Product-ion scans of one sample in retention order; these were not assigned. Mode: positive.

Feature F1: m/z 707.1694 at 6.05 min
210.8878 (1), 223.0638 (2), 225.0629 (1), 226.0282 (1), 226.0607 (1), 266.9991 (1), 271.0031 (1), 287.0041 (1), 297.0816 (2), 299.0623 (1), 300.0645 (1), 343.7785 (1), 355.0700 (1), 357.0679 (1), 358.0640 (1), 359.1630 (1), 361.1631 (1), 371.0978 (3), 373.0950 (3), 373.7209 (1), 374.0990 (2), 429.0751 (1), 430.0835 (1), 431.0920 (1), 432.1005 (1), 446.1219 (1), 447.1202 (2), 448.1147 (1), 454.7773 (1), 540.6249 (1), 568.2493 (1), 644.0159 (2), 693.7955 (1), 694.2239 (1), 704.2239 (1), 707.1693 (100)

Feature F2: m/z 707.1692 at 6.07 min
223.0639 (1), 285.0119 (1), 287.0045 (1), 299.2136 (1), 300.0578 (1), 300.0862 (1), 302.0609 (1), 317.3076 (1), 340.8938 (1), 344.7788 (1), 355.0704 (1), 357.0720 (2), 359.0253 (1), 371.1021 (3), 372.1021 (2), 373.1027 (1), 374.1136 (1), 430.0920 (1), 431.0777 (1), 432.0883 (1), 445.1262 (1), 446.1226 (2), 449.1079 (1), 703.3629 (1), 705.5403 (1), 707.1697 (100)

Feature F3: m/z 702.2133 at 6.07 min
149.0456 (8), 196.8656 (9), 223.0613 (52), 224.0621 (18), 225.0390 (10), 226.0580 (9), 266.9988 (15), 267.9761 (7), 281.0503 (21), 282.0503 (8), 285.0080 (11), 288.0076 (12), 297.0823 (35), 298.0819 (9), 299.0614 (43), 300.0572 (11), 301.0615 (13), 341.0185 (32), 347.1985 (9), 355.0691 (100), 356.0699 (37), 357.0670 (25), 359.0301 (15), 360.0295 (15), 361.0212 (11), 371.1012 (88), 372.1010 (36), 373.0951 (18), 429.0886 (72), 430.0863 (26), 445.1231 (37), 446.1255 (10), 447.1219 (15), 512.8702 (7), 560.5258 (11), 644.0140 (8)

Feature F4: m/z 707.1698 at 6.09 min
151.0215 (1), 173.1333 (2), 198.8651 (3), 223.0626 (1), 224.0636 (3), 282.0670 (1), 285.3031 (1), 297.1274 (1), 299.0600 (2), 306.2662 (1), 310.9071 (1), 317.0952 (2), 355.0701 (3), 356.0765 (2), 357.0715 (1), 371.0897 (1), 371.8177 (1), 372.1037 (3), 373.1061 (3), 431.0956 (1), 446.1141 (1), 446.1357 (2), 447.1153 (2), 476.6762 (1), 481.1149 (1), 548.9653 (2), 561.5292 (1), 643.8108 (1), 643.9903 (2), 660.3485 (2), 687.0819 (2), 696.8390 (1), 704.4252 (1), 704.4895 (1), 705.5016 (2), 707.1685 (100)

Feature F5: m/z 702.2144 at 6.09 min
90.9725 (25), 131.0666 (20), 190.9133 (26), 207.0337 (22), 209.0238 (21), 217.0406 (21), 223.0677 (35), 225.0392 (20), 226.9492 (20), 256.9596 (23), 260.8597 (22), 281.0527 (22), 282.0533 (35), 289.1562 (20), 290.9585 (20), 297.0834 (20), 312.3018 (22), 315.0950 (24), 341.0242 (47), 342.0180 (22), 355.0674 (100), 371.1085 (78), 372.1023 (32), 373.1043 (22), 415.0519 (28), 430.0886 (55), 445.1245 (68), 446.1085 (57), 447.1343 (27), 533.7528 (22), 534.7298 (24), 536.7916 (24), 559.5206 (78), 569.0461 (20), 662.1723 (27), 699.5275 (24)

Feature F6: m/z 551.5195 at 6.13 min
80.9469 (26), 170.9111 (30), 170.9700 (17), 189.0183 (17), 198.1853 (25), 208.8884 (21), 233.9139 (22), 247.1627 (20), 259.8542 (22), 282.2833 (88), 295.2712 (43), 296.2621 (55), 298.3489 (16), 299.3178 (30), 303.1581 (20), 321.0959 (29), 342.7585 (29), 350.0239 (21), 369.0394 (35), 372.7414 (18), 373.0765 (34), 381.2819 (46), 381.8428 (21), 383.1051 (14), 407.0552 (16), 420.9231 (19), 507.0135 (24), 507.9380 (27), 510.8440 (36), 551.5167 (100)

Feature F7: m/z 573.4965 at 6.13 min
83.9754 (6), 106.9627 (7), 115.0685 (12), 156.9194 (11), 158.9651 (11), 206.8950 (8), 240.0637 (10), 252.9626 (10), 278.2411 (8), 345.7779 (11), 347.0236 (14), 347.1845 (8), 355.0706 (10), 375.0576 (6), 400.7441 (7), 408.7875 (9), 421.8187 (8), 425.2102 (6), 427.7310 (9), 434.7988 (14), 438.2066 (10), 490.1592 (11), 506.1465 (8), 552.0938 (8), 571.4126 (8), 571.5847 (10), 573.4955 (100)

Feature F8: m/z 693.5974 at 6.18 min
115.0766 (23), 135.1175 (19), 220.8708 (16), 242.8442 (16), 254.8180 (21), 277.0627 (21), 293.2370 (22), 323.1213 (27), 335.8314 (18), 344.7682 (24), 346.7853 (14), 382.2996 (27), 384.1602 (17), 387.2578 (19), 437.9078 (25), 450.8639 (23), 456.7184 (18), 490.7253 (16), 523.4742 (18), 545.0564 (16), 550.6850 (15), 564.7309 (21), 565.7054 (21), 566.8463 (20), 571.6265 (18), 578.0969 (16), 606.9885 (21), 621.1410 (16), 633.1564 (22), 635.0363 (19), 675.6116 (100), 676.6152 (25), 677.6160 (69), 678.6024 (26), 690.4635 (31), 691.5243 (14)

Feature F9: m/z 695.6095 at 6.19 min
82.9422 (4), 129.0550 (3), 190.9035 (5), 266.9777 (3), 284.8123 (4), 307.8534 (2), 334.0697 (3), 334.8009 (3), 342.7293 (3), 342.7863 (5), 354.1658 (3), 367.3285 (4), 394.7149 (3), 436.9867 (3), 439.3208 (4), 440.3202 (5), 442.9483 (4), 449.1059 (6), 449.1688 (3), 454.7162 (3), 488.8837 (4), 544.7460 (4), 566.6286 (3), 571.8480 (4), 636.4321 (4), 665.9686 (3), 675.6026 (11), 676.5421 (4), 676.6199 (4), 677.6100 (5), 677.6397 (5), 678.5755 (7), 678.6223 (3), 692.5145 (4), 693.4521 (5), 693.6129 (100)

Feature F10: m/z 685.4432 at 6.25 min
196.8594 (11), 204.0630 (13), 260.8035 (8), 299.2264 (16), 310.9062 (12), 312.7686 (10), 322.8449 (9), 330.8375 (11), 345.2495 (6), 351.2259 (11), 395.1705 (7), 429.0809 (13), 453.0856 (7), 512.7277 (11), 539.0594 (7), 548.8989 (8), 552.3278 (10), 553.5717 (11), 554.3535 (12), 602.8902 (8), 615.6234 (9), 615.8900 (7), 619.5369 (11), 621.9254 (9), 622.0257 (9), 623.0355 (11), 626.9217 (7), 645.3536 (7), 685.4374 (100)

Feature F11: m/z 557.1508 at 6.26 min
158.9851 (37), 165.0465 (15), 190.8980 (27), 193.1127 (22), 196.8638 (38), 198.8645 (28), 223.0603 (27), 225.8801 (22), 228.9266 (21), 233.9070 (18), 238.0360 (28), 256.8245 (25), 268.3092 (15), 303.8423 (20), 309.9619 (34), 325.8735 (24), 342.7805 (42), 342.8246 (23), 348.9697 (35), 359.7609 (23), 362.2169 (17), 370.2363 (17), 371.8227 (23), 424.9232 (18), 431.7450 (24), 439.8159 (29), 440.7512 (21), 441.3035 (27), 471.2095 (19), 479.7751 (35), 497.1863 (19), 497.3521 (18), 513.1414 (32), 543.5071 (27), 550.6833 (25), 557.1466 (100)

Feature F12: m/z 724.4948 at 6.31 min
83.0056 (7), 107.9634 (7), 130.9912 (7), 196.8623 (6), 214.9375 (6), 269.8666 (6), 287.8184 (6), 312.8925 (8), 327.8836 (5), 396.9536 (8), 404.0521 (6), 427.7464 (8), 427.9481 (5), 472.8812 (7), 481.8254 (5), 495.2566 (17), 497.2685 (7), 503.0615 (7), 551.3304 (18), 553.7967 (7), 560.5161 (6), 607.3934 (17), 622.2996 (6), 641.5024 (8), 663.4117 (10), 663.4528 (35), 664.4523 (27), 665.4836 (6), 684.9254 (5), 685.1432 (7), 685.4344 (100), 686.3186 (5), 686.4434 (70), 687.4570 (27), 690.9683 (6), 704.4532 (5)

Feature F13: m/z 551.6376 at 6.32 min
155.9900 (8), 176.9994 (7), 196.8647 (8), 203.9057 (8), 271.8316 (5), 279.2407 (9), 283.2750 (5), 296.3235 (6), 298.3523 (10), 322.8917 (10), 322.9732 (8), 352.8803 (7), 354.2630 (5), 360.1240 (8), 370.8367 (7), 372.7723 (6), 378.1898 (7), 379.2812 (6), 381.2973 (7), 402.7372 (12), 403.3576 (6), 439.8229 (9), 441.7863 (5), 441.8093 (7), 464.0416 (7), 473.9981 (8), 481.6922 (10), 506.7614 (6), 511.7635 (6), 512.0265 (9), 513.0071 (13), 523.8102 (8), 551.6345 (100)

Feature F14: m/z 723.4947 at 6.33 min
165.0125 (3), 196.8693 (2), 200.9556 (3), 224.8502 (2), 245.1381 (3), 271.1440 (4), 283.0803 (2), 313.8062 (3), 354.7189 (2), 369.7916 (2), 374.8112 (2), 380.8210 (2), 390.8583 (3), 409.1790 (3), 415.7579 (3), 439.1949 (3), 494.2523 (2), 495.2617 (5), 496.2598 (3), 496.2984 (2), 543.9217 (3), 551.3331 (9), 552.3367 (2), 607.3896 (10), 608.4129 (3), 609.3827 (3), 661.4586 (3), 663.3756 (2), 663.4604 (21), 664.4593 (14), 685.4365 (100), 686.4375 (27), 687.4436 (6), 710.5067 (2), 720.6387 (2), 721.4628 (6)

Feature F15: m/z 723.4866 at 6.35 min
80.9458 (4), 158.9881 (3), 184.8838 (4), 190.8997 (2), 216.9233 (2), 227.2057 (2), 254.8235 (3), 256.8220 (5), 258.8241 (3), 327.0733 (3), 328.0765 (2), 348.8828 (2), 360.0399 (2), 370.8132 (2), 393.2532 (2), 437.0613 (2), 438.1843 (2), 442.3857 (3), 495.2617 (12), 516.7538 (2), 524.9576 (2), 551.3213 (9), 552.3265 (6), 607.3895 (23), 608.3934 (6), 609.4014 (4), 663.4555 (22), 664.4625 (18), 665.4355 (3), 680.9940 (2), 684.1006 (3), 684.9147 (2), 685.4372 (100), 686.4393 (49), 687.3859 (2), 704.4488 (4)

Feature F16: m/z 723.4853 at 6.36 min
220.9416 (1), 230.0100 (1), 237.0985 (2), 242.8467 (2), 319.3029 (1), 327.2360 (1), 335.8366 (1), 372.7455 (1), 383.1459 (3), 400.9532 (1), 439.1930 (1), 481.2718 (1), 490.0694 (1), 495.2646 (7), 496.2680 (2), 503.6915 (1), 528.1898 (1), 539.3765 (1), 543.7783 (1), 551.3309 (12), 552.3546 (3), 607.3894 (16), 608.4008 (8), 611.3246 (1), 663.4563 (24), 664.4548 (14), 665.4496 (3), 666.4759 (1), 685.3448 (3), 685.4354 (100), 686.3766 (2), 686.4420 (27), 687.4637 (2), 687.5527 (1), 688.0541 (1), 704.4536 (2)

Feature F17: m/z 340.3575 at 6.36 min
80.9491 (7), 140.9023 (6), 149.0983 (8), 167.1777 (8), 184.8833 (8), 205.1940 (8), 229.2334 (3), 268.2711 (5), 304.3130 (5), 321.3175 (12), 325.2742 (3), 326.0708 (6), 338.3085 (6), 340.3600 (100)

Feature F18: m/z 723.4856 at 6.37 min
149.9904 (1), 156.9840 (1), 165.9350 (1), 370.8660 (1), 383.1389 (2), 429.1293 (1), 437.2101 (1), 439.1995 (4), 440.2094 (1), 495.2682 (11), 496.2644 (2), 497.2691 (3), 513.0454 (1), 515.0300 (1), 543.6555 (1), 551.3253 (8), 552.3313 (4), 607.3867 (13), 608.3874 (5), 609.3979 (2), 663.3401 (1), 663.4572 (33), 664.4543 (15), 665.4636 (6), 671.6658 (2), 684.1423 (1), 685.3146 (2), 685.4367 (100), 686.0961 (1), 686.3296 (1), 686.4368 (31), 687.4399 (2), 703.3334 (1), 703.4517 (2)

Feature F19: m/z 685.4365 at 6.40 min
683.4009 (1), 685.4360 (100)

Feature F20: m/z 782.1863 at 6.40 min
80.9465 (4), 124.0855 (16), 190.9053 (7), 208.0359 (4), 210.8790 (4), 223.0654 (10), 226.0597 (5), 226.9541 (4), 234.8983 (4), 242.8607 (8), 256.8213 (4), 282.8174 (5), 299.0796 (4), 300.0580 (4), 342.0237 (4), 343.0232 (4), 355.0587 (4), 361.0199 (5), 371.0829 (4), 372.1059 (7), 414.7312 (5), 430.0865 (4), 431.0887 (4), 442.1299 (5), 478.7180 (6), 495.2605 (4), 497.4044 (4), 534.6296 (4), 549.4194 (4), 551.3236 (9), 607.3701 (5), 663.4853 (4), 719.9547 (7), 770.7249 (4), 778.5126 (6), 782.1923 (100)

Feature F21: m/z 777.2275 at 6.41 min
114.0593 (11), 116.1072 (23), 147.0657 (15), 167.0543 (20), 177.1161 (12), 223.0641 (21), 225.0438 (15), 267.0013 (18), 281.0522 (11), 297.0747 (31), 299.0619 (47), 301.0737 (12), 342.0211 (29), 343.0208 (14), 355.0701 (100), 356.0709 (45), 357.0180 (11), 357.0713 (26), 359.0220 (24), 371.0997 (82), 372.1037 (58), 373.0976 (50), 374.1141 (13), 375.0728 (13), 375.1058 (17), 415.0415 (13), 429.0883 (28), 437.1892 (13), 445.1167 (56), 446.1289 (17), 447.1142 (22), 503.0995 (25), 504.1079 (23), 521.1560 (14), 644.0126 (13), 775.5616 (13)

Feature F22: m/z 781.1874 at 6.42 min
123.9142 (1), 149.0455 (2), 207.0302 (2), 223.0635 (3), 224.0706 (1), 267.0007 (1), 299.0620 (3), 299.0796 (3), 301.0625 (2), 341.0044 (1), 355.0703 (4), 356.0691 (4), 357.0611 (3), 358.0706 (2), 361.0271 (1), 370.1152 (1), 371.0999 (3), 372.1017 (4), 373.1042 (4), 400.9891 (1), 429.0886 (4), 430.0844 (2), 431.0851 (2), 445.1233 (5), 446.1145 (3), 447.1214 (3), 448.1149 (1), 449.1226 (1), 496.7521 (1), 504.1058 (2), 505.0973 (1), 606.9413 (1), 614.9902 (1), 737.4185 (1), 777.2361 (2), 781.1866 (100)

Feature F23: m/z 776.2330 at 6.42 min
167.0546 (14), 207.0259 (6), 223.0661 (39), 225.0348 (6), 265.0244 (5), 266.9986 (6), 281.0498 (15), 285.0103 (14), 286.0044 (8), 297.0829 (9), 298.0934 (5), 299.0638 (23), 300.0657 (6), 301.0609 (6), 302.0515 (5), 341.0229 (9), 355.0711 (90), 356.0674 (21), 357.0649 (12), 359.0240 (30), 361.0226 (7), 371.1022 (100), 372.1047 (22), 373.1010 (18), 374.1033 (13), 400.9944 (5), 416.0494 (7), 429.0855 (32), 430.0890 (6), 431.0867 (5), 445.1230 (33), 446.1165 (12), 447.1240 (8), 503.1063 (17), 504.1072 (9), 519.1406 (13)

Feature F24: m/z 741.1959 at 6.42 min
128.9042 (8), 167.0557 (24), 207.0355 (13), 221.0879 (19), 222.0893 (11), 225.0429 (17), 225.8822 (13), 239.1048 (7), 253.7940 (7), 281.0493 (45), 282.0627 (9), 283.0496 (23), 299.0642 (100), 300.0650 (40), 301.0621 (33), 313.1242 (13), 326.9763 (7), 327.9799 (7), 341.0163 (14), 344.9725 (13), 355.0635 (12), 356.0687 (12), 359.0306 (29), 360.0422 (9), 361.0291 (8), 414.0711 (7), 415.0396 (29), 416.0357 (11), 429.0918 (32), 431.0927 (20), 503.1069 (57), 504.1038 (34), 505.1276 (17), 663.4528 (8), 685.4344 (30), 686.4575 (12)

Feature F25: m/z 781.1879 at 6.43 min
124.0863 (1), 147.0666 (1), 207.0324 (1), 223.0655 (1), 224.0681 (1), 225.0585 (2), 283.0585 (2), 287.0040 (1), 297.0858 (2), 299.0581 (4), 300.0577 (2), 342.0159 (2), 343.0179 (1), 355.0703 (5), 356.0775 (2), 357.0756 (3), 358.0727 (2), 359.0315 (2), 361.0339 (1), 371.1061 (7), 372.1094 (3), 373.1019 (4), 374.0855 (1), 374.1168 (1), 429.0869 (2), 430.0915 (2), 431.0861 (3), 445.1221 (2), 446.1235 (4), 447.1232 (1), 503.0971 (1), 504.0276 (1), 504.1144 (3), 778.5537 (1), 779.2380 (1), 781.1883 (100)

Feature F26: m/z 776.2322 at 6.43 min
114.0651 (11), 147.0627 (11), 167.0546 (10), 223.0687 (36), 224.0626 (34), 225.0430 (22), 266.9947 (9), 268.0001 (9), 281.0494 (30), 283.0452 (7), 285.0079 (16), 286.0112 (8), 297.0843 (15), 299.0662 (38), 341.0201 (30), 342.0162 (8), 343.0114 (9), 355.0683 (100), 356.0721 (21), 357.0662 (55), 359.0192 (18), 360.0310 (7), 371.1018 (98), 372.1025 (55), 373.0889 (11), 429.0908 (17), 430.0939 (20), 431.0941 (18), 445.1215 (61), 446.1189 (34), 448.1149 (9), 503.1010 (16), 504.1075 (14), 519.1346 (11), 741.2151 (10), 741.6015 (7)

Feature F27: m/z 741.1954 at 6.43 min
149.0457 (51), 183.0117 (16), 207.0331 (21), 221.0824 (22), 239.0986 (26), 241.1024 (14), 254.8232 (17), 281.0500 (60), 295.1059 (12), 297.0646 (12), 299.0613 (59), 300.0680 (54), 301.0650 (32), 327.0036 (13), 341.0192 (15), 355.0735 (57), 356.0779 (12), 359.0251 (44), 361.0293 (20), 362.9976 (15), 415.0415 (56), 416.0429 (24), 429.0885 (37), 430.0951 (18), 431.0879 (30), 503.1090 (100), 504.1043 (29), 505.0311 (12), 505.1070 (19), 616.5708 (12), 630.4628 (14), 660.2271 (14), 663.4573 (13), 678.9570 (14), 685.4653 (29), 686.4452 (28)

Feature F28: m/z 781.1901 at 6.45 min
123.0463 (2), 124.0882 (3), 187.9855 (3), 223.0691 (5), 224.0617 (4), 227.0626 (2), 272.9727 (2), 281.0506 (4), 291.8738 (3), 302.0674 (3), 340.9658 (3), 343.0107 (3), 345.0634 (2), 355.0708 (9), 356.0768 (4), 357.0693 (8), 371.0944 (6), 371.1220 (3), 373.0993 (6), 374.0961 (2), 424.7601 (2), 429.0954 (5), 431.0842 (3), 445.1227 (5), 450.1205 (3), 453.1320 (2), 504.1049 (3), 590.0569 (3), 619.8790 (2), 638.7401 (2), 749.3594 (2), 770.5804 (4), 777.5294 (2), 778.3900 (2), 779.6123 (2), 781.1879 (100)

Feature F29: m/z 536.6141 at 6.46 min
178.9019 (6), 195.9779 (13), 212.0381 (9), 219.1237 (8), 224.0155 (6), 225.8849 (7), 245.9878 (7), 254.8225 (7), 256.8208 (8), 281.2957 (11), 282.2784 (60), 283.2877 (8), 299.3089 (20), 300.3072 (23), 303.1481 (6), 306.0847 (10), 311.2922 (8), 321.8759 (6), 341.8028 (7), 343.9663 (7), 363.7889 (8), 364.0829 (9), 365.7844 (6), 366.1354 (8), 379.7927 (6), 384.2310 (7), 409.7270 (9), 416.2806 (7), 453.7944 (8), 468.9810 (6), 489.8027 (21), 507.3907 (7), 517.2085 (6), 534.0455 (9), 534.4978 (7), 536.6136 (100)

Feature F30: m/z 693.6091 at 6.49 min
158.9684 (5), 166.9895 (5), 190.9066 (6), 200.1083 (6), 217.0425 (5), 258.8152 (4), 271.1152 (5), 281.8438 (8), 284.8094 (4), 296.9714 (4), 304.8800 (4), 314.1369 (4), 357.1526 (4), 358.1504 (3), 358.7756 (4), 379.1698 (3), 416.8250 (3), 421.2377 (3), 423.7931 (4), 428.7981 (3), 434.6981 (5), 439.3221 (7), 440.3100 (4), 450.3725 (4), 490.0669 (4), 583.9956 (8), 650.9795 (5), 659.3798 (4), 675.5408 (4), 675.6017 (12), 678.5852 (5), 690.5687 (4), 691.2749 (4), 691.3769 (4), 691.4653 (7), 693.6138 (100)

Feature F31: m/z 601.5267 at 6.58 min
90.9761 (11), 184.8880 (7), 187.9929 (8), 188.0171 (14), 194.9975 (6), 198.8623 (6), 217.0473 (10), 218.8463 (8), 258.8144 (6), 271.0060 (10), 271.1144 (7), 275.0644 (10), 275.8981 (10), 295.9040 (6), 299.0878 (9), 301.8337 (6), 344.7878 (7), 352.0680 (8), 357.8401 (6), 362.9249 (8), 388.7681 (10), 398.8338 (7), 415.7530 (8), 417.3175 (12), 430.7143 (10), 430.7723 (8), 432.8466 (7), 432.9531 (10), 464.9842 (8), 510.7290 (8), 538.3675 (9), 545.0881 (6), 569.4830 (8), 596.7042 (6), 598.6311 (8), 601.5283 (100)

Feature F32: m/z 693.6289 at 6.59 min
115.9621 (18), 190.9017 (38), 212.9636 (19), 213.0106 (25), 231.9845 (21), 289.0365 (25), 289.1364 (23), 299.9218 (35), 342.1562 (22), 344.3388 (22), 353.2687 (20), 357.0142 (30), 378.7797 (20), 414.2835 (21), 438.9516 (25), 439.3175 (100), 442.9528 (36), 444.9161 (18), 504.2122 (19), 505.0741 (30), 517.1807 (26), 523.1235 (21), 533.0360 (18), 555.9129 (20), 578.3746 (19), 591.6361 (23), 592.8438 (34), 609.3408 (29), 631.4366 (22), 635.1600 (20), 672.9906 (31), 675.6022 (70), 676.6063 (67), 677.6008 (26), 678.6360 (22), 691.4795 (41)

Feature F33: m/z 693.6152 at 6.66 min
107.9681 (4), 114.0654 (6), 123.0415 (5), 140.9061 (7), 190.8942 (4), 206.8339 (4), 216.9212 (7), 226.9520 (5), 254.8246 (5), 254.9480 (4), 283.8412 (4), 298.9973 (4), 299.9934 (4), 380.7909 (3), 382.3073 (4), 431.9463 (3), 439.3124 (4), 440.9878 (4), 451.0519 (4), 491.3379 (3), 492.1004 (3), 561.5554 (4), 577.3630 (3), 635.4135 (5), 636.0355 (4), 653.0114 (4), 654.9278 (5), 669.0126 (4), 675.6093 (12), 676.5961 (11), 677.6110 (13), 678.6011 (5), 680.5818 (4), 691.1323 (3), 691.5131 (3), 693.6134 (100)

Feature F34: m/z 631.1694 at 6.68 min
140.9039 (10), 177.0154 (11), 206.8974 (11), 223.0659 (13), 224.0497 (8), 268.0013 (13), 284.9164 (5), 297.0874 (10), 308.9061 (8), 309.2776 (11), 311.0457 (13), 319.8119 (9), 321.9647 (7), 355.0710 (10), 357.0646 (13), 367.0827 (9), 371.0956 (9), 373.1129 (13), 376.1665 (15), 377.7765 (12), 399.0092 (11), 399.2002 (7), 416.9572 (9), 421.8433 (11), 432.9756 (13), 440.8261 (11), 445.2788 (9), 463.2451 (8), 467.8146 (7), 506.7137 (13), 510.0470 (6), 545.2702 (7), 575.4379 (11), 576.4345 (9), 628.3297 (12), 631.1696 (100)

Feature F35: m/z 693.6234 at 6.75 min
80.9493 (8), 153.0354 (10), 175.0116 (11), 190.8998 (7), 195.0655 (9), 208.8939 (7), 214.0987 (10), 216.9250 (9), 232.0678 (6), 247.9602 (8), 267.1287 (10), 268.8422 (6), 274.8902 (8), 287.1667 (8), 323.1684 (10), 374.7945 (6), 376.8621 (7), 418.9670 (6), 436.9789 (14), 439.3741 (6), 443.1298 (7), 446.7774 (7), 466.1894 (6), 474.9826 (9), 514.9895 (7), 522.9939 (9), 563.7267 (7), 608.4943 (7), 635.0110 (7), 675.6181 (27), 676.6099 (24), 677.5913 (12), 678.5496 (7), 678.5873 (9), 691.4769 (7), 693.6182 (100)

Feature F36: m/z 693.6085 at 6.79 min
190.9025 (4), 238.1039 (7), 257.9472 (9), 281.9396 (4), 308.2527 (5), 316.7520 (5), 334.8925 (4), 344.7639 (4), 359.8209 (8), 367.9760 (4), 370.7224 (4), 402.7375 (5), 424.3239 (4), 437.1962 (9), 440.3134 (5), 466.8051 (5), 468.2263 (4), 506.3252 (5), 523.2881 (4), 523.4354 (8), 527.9553 (4), 549.3450 (5), 565.9681 (6), 567.1161 (5), 579.2624 (5), 581.1758 (5), 628.3067 (4), 633.9628 (6), 645.6798 (6), 650.3636 (4), 675.5751 (4), 676.6013 (9), 677.5873 (9), 690.5220 (4), 690.9885 (7), 693.6171 (100)

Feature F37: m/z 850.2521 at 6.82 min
223.0638 (42), 224.0354 (11), 224.0680 (18), 225.0464 (13), 227.0413 (12), 268.0059 (9), 281.0521 (19), 282.0528 (12), 285.0236 (11), 297.0868 (14), 299.0652 (9), 299.0790 (10), 341.0223 (24), 342.0294 (9), 355.0700 (100), 356.0741 (46), 357.0668 (15), 359.0319 (21), 360.0231 (17), 371.1036 (97), 372.1068 (35), 373.0955 (18), 414.7735 (9), 429.0867 (15), 431.0959 (11), 445.1215 (65), 446.1242 (24), 447.1187 (14), 471.9922 (8), 577.1465 (11), 578.1130 (10), 631.7528 (10), 723.5250 (8), 784.8157 (9), 846.9459 (11), 848.5278 (9)

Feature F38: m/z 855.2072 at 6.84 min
216.8373 (2), 221.1210 (2), 222.0914 (1), 223.0622 (2), 225.0770 (2), 226.0380 (2), 247.0931 (2), 281.0474 (2), 297.0796 (3), 298.0823 (3), 355.0733 (6), 356.0733 (6), 357.0712 (8), 359.0648 (4), 371.1024 (7), 372.1056 (10), 373.1000 (5), 374.0872 (2), 392.1212 (2), 396.9154 (2), 410.8403 (2), 431.0897 (6), 445.1198 (2), 446.1257 (4), 447.1131 (3), 506.1188 (2), 508.1137 (2), 560.5693 (2), 615.8655 (1), 641.9596 (1), 719.3680 (2), 812.9841 (2), 852.2499 (3), 852.3099 (2), 853.2557 (2), 855.2061 (100)

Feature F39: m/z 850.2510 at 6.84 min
123.0396 (9), 168.0672 (9), 223.0687 (43), 225.0373 (12), 268.9987 (18), 281.0485 (21), 286.0033 (9), 297.0816 (24), 299.0609 (28), 341.0219 (9), 342.0209 (18), 343.0134 (10), 348.9334 (8), 355.0698 (100), 356.0726 (29), 357.0700 (23), 359.0341 (12), 360.0356 (15), 371.1037 (85), 372.1065 (58), 373.0996 (21), 415.0366 (9), 429.0873 (29), 430.0919 (11), 431.0905 (12), 445.1267 (18), 446.1212 (13), 447.1187 (13), 448.1241 (10), 503.1050 (13), 519.1489 (10), 558.9086 (8), 578.1063 (12), 812.5580 (8), 847.7583 (12), 850.2557 (14)

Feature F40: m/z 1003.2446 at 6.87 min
141.0720 (7), 259.0903 (9), 282.0507 (10), 285.0429 (8), 297.8331 (8), 300.0799 (10), 341.7883 (8), 355.0696 (17), 357.0674 (20), 358.0619 (8), 359.0238 (8), 371.0979 (25), 373.0251 (8), 373.0911 (9), 390.2478 (8), 431.0938 (11), 446.1210 (12), 506.6805 (9), 522.1381 (10), 533.0271 (6), 542.6506 (7), 595.9240 (6), 607.4376 (12), 641.2907 (6), 644.0419 (7), 648.8953 (10), 718.3640 (6), 732.7288 (7), 780.0170 (7), 827.9795 (7), 839.8615 (7), 952.9456 (7), 965.2358 (10), 988.8963 (7), 1000.7152 (9), 1003.2485 (100)

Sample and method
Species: Homo sapiens
Instrument: maXis
Run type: standard
Data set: DrugMetabolism
MassIVE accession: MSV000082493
